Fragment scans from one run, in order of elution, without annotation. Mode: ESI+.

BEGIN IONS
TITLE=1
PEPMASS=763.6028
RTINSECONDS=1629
177.0614 6
467.3223 7
468.3269 2
763.5939 100
END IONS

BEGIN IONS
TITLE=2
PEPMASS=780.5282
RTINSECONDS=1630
309.2800 5
310.2828 1
778.5558 1
780.5286 100
END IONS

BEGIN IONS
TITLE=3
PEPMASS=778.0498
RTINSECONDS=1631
309.2795 100
310.2831 28
778.0533 16
END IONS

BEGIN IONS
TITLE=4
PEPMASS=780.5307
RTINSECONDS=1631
309.2798 4
310.2827 1
778.0505 1
778.5532 1
780.5297 100
END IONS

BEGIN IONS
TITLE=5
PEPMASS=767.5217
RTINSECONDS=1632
727.4844 5
764.5990 6
765.5998 23
767.5220 100
END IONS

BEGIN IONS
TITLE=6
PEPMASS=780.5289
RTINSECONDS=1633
309.2799 4
310.2834 1
780.5303 100
END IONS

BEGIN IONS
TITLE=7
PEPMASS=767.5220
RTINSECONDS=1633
283.2651 3
727.4871 2
764.5975 4
765.6011 13
767.5226 100
END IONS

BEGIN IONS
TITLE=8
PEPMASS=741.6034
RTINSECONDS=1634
137.0694 23
138.0726 2
627.5339 8
628.5385 4
708.4647 2
708.9658 1
723.6015 1
741.6129 100
END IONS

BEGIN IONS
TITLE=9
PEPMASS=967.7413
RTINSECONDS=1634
467.3240 9
763.5945 14
764.5988 6
967.7436 100
END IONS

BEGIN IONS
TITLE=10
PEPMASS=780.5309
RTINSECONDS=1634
271.1523 1
309.2808 5
310.2832 1
778.0532 1
780.5308 100
END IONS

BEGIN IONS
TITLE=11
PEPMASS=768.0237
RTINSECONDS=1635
727.4843 2
765.6024 9
768.0239 100
END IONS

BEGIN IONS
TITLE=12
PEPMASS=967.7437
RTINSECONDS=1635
467.3212 4
763.5934 13
764.5970 7
831.5763 4
967.7444 100
END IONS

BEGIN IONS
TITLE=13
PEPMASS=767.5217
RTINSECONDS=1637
309.2799 2
467.3220 2
468.3240 2
764.5969 3
765.6003 9
767.5219 100
END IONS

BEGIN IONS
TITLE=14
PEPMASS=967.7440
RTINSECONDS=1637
467.3247 11
763.5959 17
764.5967 6
831.5812 4
967.7435 100
END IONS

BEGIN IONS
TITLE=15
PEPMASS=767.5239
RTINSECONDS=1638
283.2643 3
309.2804 2
764.5975 2
765.6022 7
767.5224 100
END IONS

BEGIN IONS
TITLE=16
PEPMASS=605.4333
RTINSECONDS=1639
265.9640 4
605.4321 100
END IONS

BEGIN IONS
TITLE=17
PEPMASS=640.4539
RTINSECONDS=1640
639.4091 8
640.4131 3
640.4532 100
END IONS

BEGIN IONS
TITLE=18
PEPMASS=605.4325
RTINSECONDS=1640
265.9637 5
605.4318 100
END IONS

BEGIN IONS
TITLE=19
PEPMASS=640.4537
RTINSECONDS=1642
605.4324 4
605.9340 4
606.4350 2
640.4531 100
END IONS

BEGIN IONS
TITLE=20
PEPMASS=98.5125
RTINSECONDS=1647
55.9342 13
57.9349 11
59.9298 4
72.9371 55
74.9379 5
77.9988 40
78.9985 9
79.9965 3
81.9378 18
82.9967 15
83.9970 5
86.0058 6
87.0040 100
88.0042 28
89.0023 7
90.9483 4
96.0095 26
97.0097 18
END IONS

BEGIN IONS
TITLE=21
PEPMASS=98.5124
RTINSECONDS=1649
55.9344 9
57.9347 6
68.9933 6
72.9371 46
74.9381 4
77.9988 36
78.9991 6
81.9377 23
82.9970 15
86.0066 7
87.0043 100
88.0044 16
90.9480 5
96.0098 24
97.0100 12
END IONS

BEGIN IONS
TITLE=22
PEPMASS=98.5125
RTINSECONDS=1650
55.9345 4
57.9350 4
68.9936 4
72.9372 29
77.9990 34
78.9991 4
81.9378 13
82.9965 15
86.0064 5
87.0042 100
88.0046 12
96.0098 21
96.9999 4
97.0100 8
END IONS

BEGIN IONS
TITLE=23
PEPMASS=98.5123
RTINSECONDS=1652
55.9343 4
68.9935 6
72.9372 31
77.9989 39
78.9991 3
81.9375 11
82.9967 18
86.0067 4
87.0042 100
88.0043 8
96.0098 18
97.0099 5
END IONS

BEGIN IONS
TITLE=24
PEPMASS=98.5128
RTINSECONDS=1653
55.9343 10
68.9936 4
72.9371 43
77.9988 33
78.9987 4
81.9376 20
82.9967 14
86.0065 6
87.0042 100
88.0046 8
90.9479 5
96.0097 19
97.0001 3
97.0102 7
END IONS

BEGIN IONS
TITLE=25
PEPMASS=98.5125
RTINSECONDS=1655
55.9341 4
68.9935 5
72.9372 28
77.9989 46
78.9991 4
81.9376 13
82.9968 19
86.0063 3
87.0042 100
88.0047 7
96.0099 22
97.0001 3
97.0100 6
END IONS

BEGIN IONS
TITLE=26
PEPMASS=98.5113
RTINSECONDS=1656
55.9344 5
68.9936 6
72.9371 27
77.9987 46
78.9991 3
81.9374 13
82.9967 20
86.0064 5
87.0041 100
88.0043 8
96.0098 21
96.9999 3
97.0096 3
END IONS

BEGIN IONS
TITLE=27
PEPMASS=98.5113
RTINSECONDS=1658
55.9340 8
68.9937 5
72.9371 40
77.9987 42
78.9995 3
81.9376 17
82.9967 17
87.0041 100
88.0045 6
90.9475 4
96.0095 19
97.0097 4
END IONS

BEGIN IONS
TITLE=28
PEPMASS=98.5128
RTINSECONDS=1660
55.9346 5
68.9937 5
72.9372 23
77.9989 36
81.9377 13
82.9966 14
86.0062 5
87.0042 100
88.0045 7
96.0097 19
97.0097 3
END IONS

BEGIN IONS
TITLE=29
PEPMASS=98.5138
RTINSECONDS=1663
55.9346 6
68.9936 4
72.9372 41
77.9989 34
81.9377 17
82.9971 12
86.0066 5
87.0042 100
88.0046 7
90.9477 5
96.0099 21
97.0099 6
END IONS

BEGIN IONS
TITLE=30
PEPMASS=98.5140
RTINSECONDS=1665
55.9345 9
70.9420 4
72.9372 38
77.9989 33
81.9376 19
82.9968 14
86.0066 4
87.0042 100
88.0046 4
96.0094 18
97.0096 3
END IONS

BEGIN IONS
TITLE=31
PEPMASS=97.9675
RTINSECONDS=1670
55.9343 8
68.9934 5
72.9371 34
77.9987 37
81.9375 20
82.9967 13
86.0061 3
87.0040 100
88.0048 3
90.9477 3
96.0095 21
END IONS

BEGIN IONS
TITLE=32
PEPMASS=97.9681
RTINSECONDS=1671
55.9345 8
68.9937 5
72.9369 35
77.9988 36
81.9372 17
82.9965 16
86.0064 5
87.0041 100
88.0047 4
90.9486 4
96.0095 17
END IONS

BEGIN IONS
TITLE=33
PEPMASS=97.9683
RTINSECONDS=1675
55.9342 10
68.9937 6
72.9372 36
77.9990 36
81.9374 21
82.9967 13
86.0065 5
87.0041 100
96.0098 20
END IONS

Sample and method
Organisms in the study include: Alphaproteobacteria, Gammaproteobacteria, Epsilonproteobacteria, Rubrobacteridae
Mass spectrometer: maXis
Material: bacterial cells
Extract: acetone extract of biomass
Method: C18 reversed phase, positive ESI, maXis QToF
Data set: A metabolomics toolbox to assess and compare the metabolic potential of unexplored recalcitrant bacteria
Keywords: recalcitrant bacteria, marine bacteria, soil bacteria, novel bacteria species
Repository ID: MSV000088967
